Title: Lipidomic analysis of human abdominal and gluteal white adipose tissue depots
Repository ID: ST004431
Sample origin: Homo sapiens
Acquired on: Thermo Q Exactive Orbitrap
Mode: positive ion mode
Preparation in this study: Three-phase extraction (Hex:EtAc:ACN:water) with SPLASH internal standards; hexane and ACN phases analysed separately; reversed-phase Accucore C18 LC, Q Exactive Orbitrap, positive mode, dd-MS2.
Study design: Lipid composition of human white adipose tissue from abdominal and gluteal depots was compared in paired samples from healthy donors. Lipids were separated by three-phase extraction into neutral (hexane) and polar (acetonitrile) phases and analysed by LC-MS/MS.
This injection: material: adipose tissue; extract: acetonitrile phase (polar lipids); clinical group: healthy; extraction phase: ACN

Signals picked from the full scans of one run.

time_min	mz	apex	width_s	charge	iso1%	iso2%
32.50	488.9568	1.6e5	228	-	-	-
32.50	313.3664	1.5e5	1289	-	-	-
32.50	777.8140	1.5e5	247	-	-	-
32.50	845.8011	1.3e5	194	-	-	-
32.50	643.8356	7.5e4	16	-	-	-
32.50	439.1512	7.4e4	58	-	-	-
32.55	379.9173	5.0e5	218	-	-	-
32.55	327.3821	3.5e5	800	-	-	-
32.55	694.8334	3.1e5	172	-	-	-
32.55	340.3581	2.6e5	353	-	-	-
32.55	348.9908	2.1e5	544	-	-	-
32.55	350.9878	2.0e5	598	-	-	-
32.55	311.9297	2.0e5	265	-	-	-
32.55	298.3475	1.7e5	1310	-	-	-
32.55	342.3738	1.5e5	401	-	-	-
32.55	258.1365	1.2e5	231	-	-	-
32.55	624.9317	1.0e5	199	-	-	-
32.55	371.3274	8.9e4	718	-	-	-
32.59	583.8804	6.0e5	51	-	-	-
32.59	259.1330	5.9e5	48	-	-	-
32.59	451.2313	5.9e5	239	1	25	-
32.59	651.8678	5.3e5	21	-	-	-
32.59	365.1059	5.2e5	13	-	-	-
32.59	896.7978	5.1e5	32	-	-	-
32.59	474.9409	4.4e5	13	-	-	-
32.59	719.8554	4.4e5	19	-	-	-
32.59	299.1108	4.3e5	678	-	-	-
32.59	964.7853	4.2e5	16	-	-	-
32.59	787.8419	3.9e5	16	-	-	-
32.59	765.8379	3.6e5	13	-	-	-
32.59	731.8440	3.5e5	8	-	-	-
32.59	332.3318	3.4e5	419	-	-	-
32.59	799.8318	3.2e5	11	-	-	-
32.59	855.8298	3.0e5	16	-	-	-
32.59	697.8503	3.0e5	11	-	-	-
32.59	1032.7721	3.0e5	13	-	-	-
32.59	833.8254	2.8e5	13	-	-	-
32.59	1100.7602	2.5e5	11	-	-	-
32.59	406.9534	2.4e5	19	-	-	-
32.59	923.8161	2.2e5	16	-	-	-
32.59	417.3462	2.1e5	223	-	-	-
32.59	991.8039	1.9e5	16	-	-	-
32.59	1059.7918	1.8e5	11	-	-	-
32.59	294.2409	1.8e5	27	-	-	-
32.59	261.1108	1.7e5	178	-	-	-
32.59	311.2573	1.6e5	667	-	-	-
32.59	479.2628	1.6e5	180	-	-	-
32.59	651.3362	1.6e5	117	-	-	-
32.59	281.1743	1.5e5	1278	-	-	-
32.59	898.7963	1.5e5	88	-	-	-
32.59	966.7847	1.4e5	21	-	-	-
32.59	556.9443	1.4e5	204	-	-	-
32.59	623.3051	1.2e5	223	-	-	-
32.59	303.1584	1.1e5	334	-	-	-
32.59	289.1782	1.1e5	292	-	-	-
32.59	291.1952	1.1e5	1246	-	-	-
32.59	362.2264	8.8e4	16	-	-	-
32.64	528.9128	5.1e5	11	-	-	-
32.64	596.9002	4.3e5	11	-	-	-
32.64	664.8877	4.3e5	11	-	-	-
32.64	771.3536	4.3e5	11	-	-	-
32.64	351.0999	4.0e5	40	1	18	-
32.64	812.8326	3.3e5	8	-	-	-
32.64	392.9374	3.3e5	11	-	-	-
32.64	365.2778	3.2e5	16	-	-	-
32.64	542.9286	3.0e5	16	-	-	-
32.64	610.9159	2.8e5	13	-	-	-
32.64	846.8266	2.8e5	8	-	-	-
32.64	678.9035	2.7e5	13	-	-	-
32.64	800.8627	2.6e5	11	-	-	-
32.64	732.8750	2.6e5	13	-	-	-
32.64	778.8385	2.6e5	8	2	79	-
32.64	880.8210	2.6e5	11	-	-	-
32.64	746.8906	2.4e5	13	-	-	-
32.64	304.1548	2.3e5	32	-	-	-
32.64	868.8528	1.8e5	8	-	-	-
32.64	257.1367	1.8e5	32	-	-	-
32.64	315.1784	1.5e5	14	-	-	-
32.64	936.8413	1.4e5	11	-	-	-
32.64	271.1886	1.4e5	24	-	-	-
32.64	317.1155	1.3e5	136	-	-	-
32.64	902.8131	1.2e5	35	-	-	-
32.64	600.8860	1.2e5	11	-	-	-
32.64	457.2760	1.1e5	112	-	-	-
32.64	331.2098	1.1e5	14	-	-	-
32.64	261.1312	9.1e4	22	-	-	-
32.64	301.1628	7.1e4	16	-	-	-
32.68	708.8215	6.2e5	14	-	-	-
32.68	718.8388	5.4e5	13	-	-	-
32.68	786.8262	4.8e5	11	-	-	-
32.68	912.7831	4.1e5	11	-	-	-
32.68	854.8128	3.4e5	11	-	-	-
32.68	980.7711	3.0e5	11	-	-	-
32.68	399.1787	2.7e5	16	-	-	-
32.68	739.8359	2.4e5	8	-	-	-
32.68	255.9784	2.4e5	13	-	-	-
32.68	875.8113	2.3e5	11	-	-	-
32.68	310.9133	2.3e5	11	-	-	-
32.68	807.8225	2.3e5	8	-	-	-
32.68	773.8299	2.1e5	8	-	-	-
32.68	909.8025	1.9e5	11	-	-	-
32.68	748.8569	1.2e5	16	-	-	-
32.73	776.8087	4.7e5	14	-	-	-
32.73	844.7962	4.1e5	14	-	-	-
32.73	272.9451	3.9e5	30	-	-	-
32.73	408.9204	2.7e5	24	-	-	-
32.73	476.9081	2.2e5	22	-	-	-
32.73	544.8955	2.2e5	24	1	20	-
32.73	340.9321	2.1e5	35	-	-	-
32.73	952.8241	6.7e4	11	-	-	-
32.77	612.8827	1.6e5	24	-	-	-
32.77	680.8702	1.4e5	16	-	-	-
32.77	816.8452	1.1e5	16	-	-	-
32.77	252.1603	8.8e4	30	-	-	-
32.77	884.8337	8.6e4	14	-	-	-
32.77	314.0982	8.4e4	11	-	-	-
32.82	292.1720	9.7e4	22	-	-	-
32.82	714.7786	9.3e4	14	-	-	-
32.82	782.7678	8.0e4	14	-	-	-
32.82	918.7415	5.3e4	11	-	-	-
32.82	602.8569	4.0e4	11	-	-	-
32.86	510.8160	1.7e5	19	-	-	-
32.86	578.8037	1.5e5	16	-	-	-
32.86	646.7904	1.2e5	14	-	-	-
32.86	550.8528	1.1e5	19	-	-	-
32.86	618.8404	9.5e4	14	-	-	-
32.86	686.8273	8.6e4	14	-	-	-
32.86	754.8141	7.4e4	11	-	-	-
32.86	516.7727	6.3e4	16	-	-	-
32.86	822.8019	6.0e4	11	-	-	-
32.86	638.4057	5.0e4	16	-	-	-
32.86	273.9461	4.9e4	22	-	-	-
32.86	586.2081	4.4e4	41	-	-	-
32.86	682.2320	4.2e4	41	-	-	-
32.86	290.8674	3.5e4	22	-	-	-
32.86	602.9849	3.2e4	14	-	-	-
32.86	385.8740	2.8e4	14	-	-	-
32.91	306.8526	3.6e5	22	-	-	-
32.91	374.8403	2.4e5	19	-	-	-
32.91	442.8281	2.1e5	19	-	-	-
32.91	414.8775	1.6e5	19	-	-	-
32.91	482.8652	1.4e5	19	-	-	-
32.91	492.8857	1.3e5	27	-	-	-
32.91	254.1395	1.1e5	52	-	-	-
32.91	560.8732	1.0e5	19	-	-	-
32.91	448.7847	7.8e4	16	-	-	-
32.91	628.8606	7.1e4	24	-	-	-
32.91	556.8094	6.5e4	16	-	-	-
32.91	702.8052	6.4e4	16	-	-	-
32.91	652.7478	5.6e4	11	-	-	-
32.91	252.1239	5.4e4	38	-	-	-
32.91	624.7964	5.2e4	14	-	-	-
32.91	770.7923	5.2e4	11	-	-	-
32.91	673.6273	4.8e4	19	-	-	-
32.91	664.6213	4.7e4	30	-	-	-
32.91	708.6474	4.6e4	38	-	-	-
32.91	584.7602	4.6e4	11	-	-	-
32.91	255.0637	4.5e4	19	-	-	-
32.91	458.8023	3.9e4	11	-	-	-
32.91	692.7838	3.8e4	11	-	-	-
32.91	664.8237	3.7e4	30	-	-	-
32.91	638.2059	3.6e4	14	-	-	-
32.91	655.8166	3.6e4	30	-	-	-
32.91	691.2379	3.6e4	52	-	-	-
32.91	564.1949	3.5e4	16	-	-	-
32.91	743.8697	3.4e4	16	-	-	-
32.91	656.0167	3.4e4	22	-	-	-
32.91	348.8864	3.0e4	14	-	-	-
32.91	266.1736	3.0e4	63	-	-	-
32.95	284.8707	2.6e5	27	-	-	-
32.95	346.8895	1.7e5	25	-	-	-
32.95	278.9017	1.6e5	30	-	-	-
32.95	498.8424	1.4e5	22	-	-	-
32.95	566.8300	1.2e5	19	-	-	-
32.95	426.8025	9.5e4	19	-	-	-
32.95	420.8346	8.0e4	22	-	-	-
32.95	488.8220	6.8e4	19	-	-	-
32.95	640.7739	5.4e4	16	-	-	-
32.95	586.3762	4.4e4	27	-	-	-
32.95	593.5458	4.1e4	44	-	-	-
32.95	708.7616	3.9e4	14	-	-	-
32.95	682.4327	3.8e4	33	-	-	-
32.95	308.8485	3.6e4	11	-	-	-
32.95	390.8143	3.4e4	11	-	-	-
32.95	630.5672	3.3e4	68	-	-	-
32.95	280.8990	3.0e4	25	-	-	-
32.95	726.2587	2.8e4	25	-	-	-
32.95	596.8447	2.7e4	11	-	-	-
32.95	460.8708	2.6e4	19	-	-	-
33.00	404.8206	1.3e5	25	-	-	-
33.00	436.8113	1.2e5	30	-	-	-
33.00	352.8460	1.2e5	27	-	-	-
33.00	504.7993	9.5e4	22	-	-	-
33.00	572.7866	7.0e4	19	-	-	-
33.00	544.8362	6.4e4	25	-	-	-
33.00	538.8793	5.5e4	25	-	-	-
33.00	322.8266	4.8e4	22	-	-	-
33.00	270.9719	4.8e4	38	-	-	-
33.00	645.0769	4.6e4	27	-	-	-
33.00	612.8236	4.6e4	25	-	-	-
